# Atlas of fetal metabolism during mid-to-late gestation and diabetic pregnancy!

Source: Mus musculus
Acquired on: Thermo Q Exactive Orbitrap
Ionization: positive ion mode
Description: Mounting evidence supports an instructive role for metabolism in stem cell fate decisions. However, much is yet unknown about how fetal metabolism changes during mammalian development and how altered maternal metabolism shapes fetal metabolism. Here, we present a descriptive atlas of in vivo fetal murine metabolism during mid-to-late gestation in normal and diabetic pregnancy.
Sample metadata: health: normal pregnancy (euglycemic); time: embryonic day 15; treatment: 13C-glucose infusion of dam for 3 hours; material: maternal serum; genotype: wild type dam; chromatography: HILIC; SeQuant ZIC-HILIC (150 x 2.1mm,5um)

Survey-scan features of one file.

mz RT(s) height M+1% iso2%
145.0987 262 3.8e4 - -
88.0985 262 3.4e4 - -
136.0752 262 3.2e4 - -
176.0652 262 3.1e4 - -
144.1118 262 3.1e4 - -
325.1420 262 2.3e4 - -
140.0702 262 2.2e4 - -
231.0731 266 1.4e5 - -
144.0818 266 1.2e5 - -
132.0915 266 1.1e5 - -
204.1040 266 9.3e4 - -
117.1386 266 8.1e4 - -
192.0647 266 7.8e4 - -
321.0404 266 7.1e4 - -
85.0278 266 7.0e4 - -
200.1752 266 5.3e4 - -
420.1782 266 5.2e4 - -
267.1327 266 4.6e4 - -
439.1836 266 4.3e4 - -
144.0906 266 3.7e4 - -
382.1986 266 3.7e4 - -
508.1298 266 3.3e4 - -
352.1962 266 2.9e4 - -
532.1271 266 2.5e4 - -
361.1261 266 2.1e4 - -
204.0893 269 3.1e5 6 -
341.1553 269 1.7e5 17 -
121.0581 269 1.3e5 - -
204.1969 269 1.2e5 - -
144.0566 269 9.7e4 - -
455.1863 269 8.5e4 21 -
204.1422 269 8.3e4 - -
204.1096 269 8.2e4 - -
132.1127 269 7.6e4 - -
204.1066 269 6.4e4 - -
250.0788 269 3.3e4 - -
144.1139 269 3.0e4 - -
247.0470 269 2.4e4 - -
106.0863 269 2.1e4 - -
102.0663 272 1.3e5 - -
